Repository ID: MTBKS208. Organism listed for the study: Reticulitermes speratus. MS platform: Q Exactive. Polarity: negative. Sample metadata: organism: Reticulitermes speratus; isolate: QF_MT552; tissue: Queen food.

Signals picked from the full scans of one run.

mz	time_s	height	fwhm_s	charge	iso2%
324.8464	337	2.6e4	22	-	-
493.8202	337	2.6e4	19	-	-
317.9174	337	2.4e4	16	-	-
467.7866	337	2.4e4	38	-	-
369.8778	337	2.2e4	116	-	-
267.9104	337	2.2e4	136	-	-
660.7108	339	2.2e4	56	-	-
281.9261	339	1.3e4	22	-	-
470.7842	339	1.1e4	18	-	-
383.8573	341	1.5e4	26	-	-
321.9210	341	1.3e4	50	-	-
331.1404	341	1.2e4	10	-	-
459.7831	341	1.2e4	25	-	-
311.8337	343	1.3e4	102	-	-
292.9189	343	1.2e4	28	-	-
381.8782	343	1.2e4	36	-	-
246.8863	345	1.6e4	20	-	-
377.9109	345	1.3e4	15	-	-
312.8955	345	1.2e4	20	-	-
260.9022	347	1.4e4	62	-	-
336.8797	349	1.4e4	13	-	-
350.8751	349	1.3e4	28	-	-
323.8731	349	1.2e4	10	-	-
349.8254	349	1.2e4	43	-	-
403.1980	349	1.1e4	9	-	-
457.7861	351	1.6e4	11	-	-
290.9339	351	1.6e4	13	-	-
360.8819	354	1.7e4	52	-	-
317.1243	354	1.5e4	67	-	-
239.1287	354	1.2e4	99	-	-
258.9590	356	1.6e4	18	-	-
254.9758	356	1.4e4	114	-	-
278.9873	356	1.3e4	18	-	-
391.2710	358	3.5e4	20	-	-
395.8653	358	1.6e4	39	-	-
444.1828	358	1.4e4	20	-	-
328.8821	358	1.4e4	30	-	-
352.8373	358	1.3e4	101	-	-
456.0767	360	1.0e5	9	-	-
365.0734	360	9.1e4	9	-	-
470.1283	360	7.8e4	9	-	-
442.0974	360	5.3e4	10	-	-
350.1256	360	4.7e4	10	-	-
379.1286	360	4.5e4	9	-	-
428.0814	360	4.0e4	6	-	-
363.1157	360	2.8e4	9	-	-
415.0747	360	2.6e4	8	-	-
245.9835	360	2.1e4	28	-	-
467.8362	360	1.9e4	28	-	-
324.8591	360	1.8e4	18	-	-
385.8341	360	1.8e4	28	-	-
371.1341	360	1.7e4	22	-	-
251.1482	360	1.5e4	74	-	-
245.9468	360	1.4e4	14	-	-
277.8769	360	1.4e4	69	-	-
413.0795	363	6.3e4	10	-	-
411.0785	363	6.2e4	9	-	-
321.9047	363	3.4e4	193	-	-
346.8646	363	2.1e4	58	-	-
340.8904	363	1.9e4	10	-	-
308.9060	363	1.7e4	130	-	-
321.8305	363	1.7e4	14	-	-
376.8915	363	1.6e4	22	-	-
274.9373	363	1.5e4	77	-	-
299.1499	363	1.3e4	42	-	-
234.1578	365	8.6e4	380	-	-
349.9049	365	2.7e4	52	-	-
351.8683	365	1.8e4	69	-	-
320.9506	367	1.9e4	57	-	-
250.9078	367	1.7e4	49	-	-
292.9190	367	1.5e4	72	-	-
252.9829	367	1.2e4	10	-	-
297.1531	369	9.1e4	24	1	-
550.8000	369	3.1e4	119	-	-
241.9461	371	1.6e4	22	-	-
290.9340	371	1.3e4	12	-	-
364.8750	371	1.2e4	20	-	-
242.9756	372	1.5e4	20	-	-
457.8364	372	1.2e4	28	-	-
277.1447	374	7.0e4	12	-	-
299.9608	374	1.9e4	46	-	-
405.8642	374	1.9e4	84	-	-
310.8573	374	1.7e4	18	-	-
334.8803	374	1.5e4	86	-	-
242.8873	374	1.2e4	84	-	-
260.9020	376	1.8e4	26	-	-
325.8493	376	1.8e4	22	-	-
353.8825	376	1.7e4	133	-	-
381.8779	376	1.6e4	30	-	-
317.9174	376	1.5e4	34	-	-
327.9558	376	1.4e4	10	-	-
505.7798	376	1.3e4	18	-	-
269.9065	376	1.2e4	10	-	-
656.7172	378	4.2e4	34	-	-
467.7867	378	2.6e4	20	-	-
496.7903	378	2.5e4	67	1	-
502.7810	378	2.2e4	48	-	-
337.8888	378	1.6e4	65	-	-
313.1653	378	1.5e4	35	-	-
340.8600	381	1.8e4	14	-	-
336.8797	381	1.1e4	16	-	-
257.8566	381	1.1e4	10	-	-
493.8193	383	2.0e4	14	-	-
319.8460	383	1.7e4	48	-	-
243.8792	383	1.1e4	12	-	-
304.8699	385	1.8e4	32	-	-
254.9395	385	1.5e4	42	-	-
339.8767	385	1.5e4	41	-	-
343.8937	385	1.4e4	22	-	-
371.9015	385	1.2e4	33	-	-
224.9649	385	1.2e4	114	-	-
354.8588	387	1.8e4	53	-	-
311.8337	387	1.4e4	20	-	-
423.8366	388	1.9e4	53	-	-
395.8660	388	1.6e4	8	-	-
246.8863	388	1.5e4	63	-	-
418.8466	388	1.4e4	28	-	-
311.2232	388	1.1e4	28	-	-
391.2706	390	2.1e4	8	-	-
372.9021	390	1.5e4	26	-	-
241.8919	390	1.5e4	64	-	-
285.2073	390	1.2e4	35	-	-
480.8165	393	1.7e4	12	-	-
349.8256	393	1.3e4	17	-	-
349.8677	395	2.4e4	41	-	-
287.1138	395	1.4e4	34	-	-
440.8288	395	1.3e4	8	-	-
339.8287	395	1.3e4	28	-	-
521.2159	397	1.7e4	24	-	-
327.9558	397	1.7e4	39	-	-
391.8094	397	1.3e4	34	-	-
317.1245	397	1.2e4	30	-	-
337.8773	397	1.2e4	21	-	-
401.1821	397	1.2e4	12	-	-
660.7103	399	4.4e4	13	-	-
515.7896	399	1.6e4	22	-	-
450.8458	399	1.5e4	16	-	-
449.8466	399	1.4e4	47	-	-
237.9074	399	1.4e4	80	-	-
324.8591	400	1.6e4	24	-	-
290.9339	400	1.3e4	14	-	-
452.8448	400	1.2e4	22	-	-
324.9089	402	1.2e4	43	-	-
317.1607	404	1.5e4	70	-	-
387.8750	404	1.2e4	21	-	-
257.9592	406	1.4e4	26	-	-
475.8098	406	1.4e4	32	-	-
309.8701	406	1.2e4	16	-	-
257.1032	408	1.4e4	57	-	-
283.9295	408	1.2e4	34	-	-
277.9369	408	1.2e4	26	-	-
382.0005	410	1.2e4	44	-	-
417.1775	412	1.3e4	16	-	-
328.8820	412	1.2e4	36	-	-
325.8622	412	1.1e4	14	-	-
334.9156	414	1.2e4	43	-	-
337.8624	414	1.2e4	17	-	-
405.9058	414	1.2e4	18	-	-
408.8615	416	1.3e4	20	-	-
299.9252	416	1.3e4	14	-	-
349.8254	416	1.1e4	16	-	-
259.1188	418	1.1e4	33	-	-
231.0059	420	1.4e4	88	-	-
270.9710	422	6.5e4	530	-	-
369.8612	422	3.8e4	226	-	-
381.8782	422	2.9e4	8	-	-
359.8713	422	2.4e4	14	-	-
354.8356	422	1.9e4	39	-	-
496.1583	422	1.9e4	112	-	-
350.8748	422	1.8e4	55	-	-
249.9712	422	1.7e4	114	-	-
230.9859	422	1.4e4	70	-	-
239.1287	422	1.3e4	39	-	-
265.8509	422	1.2e4	25	-	-
299.2017	426	2.0e4	7	-	-
285.2074	426	1.7e4	14	-	-
270.9291	426	1.1e4	88	-	-
291.8654	428	1.6e4	108	-	-
457.8361	428	1.5e4	15	-	-
371.9016	428	1.4e4	17	-	-
379.8666	428	1.2e4	31	-	-
317.9661	428	1.2e4	35	-	-
521.2151	430	2.1e4	17	-	-
262.9116	430	1.8e4	7	-	-
376.8913	430	1.5e4	26	-	-
372.9019	430	1.3e4	27	-	-
291.9112	430	1.2e4	27	-	-
353.8961	431	1.7e4	7	-	-
317.1242	431	1.4e4	39	-	-
272.9588	431	1.4e4	52	-	-
249.1495	431	1.4e4	17	-	-
480.9913	431	1.3e4	23	-	-
480.8167	431	1.2e4	23	-	-
238.9567	433	1.7e4	35	-	-
361.1513	433	1.3e4	15	-	-
324.9031	433	1.2e4	11	-	-
317.9174	435	1.7e4	77	-	-
255.0874	435	1.4e4	23	-	-
382.8749	437	2.1e4	96	-	-
273.1346	437	1.3e4	26	-	-
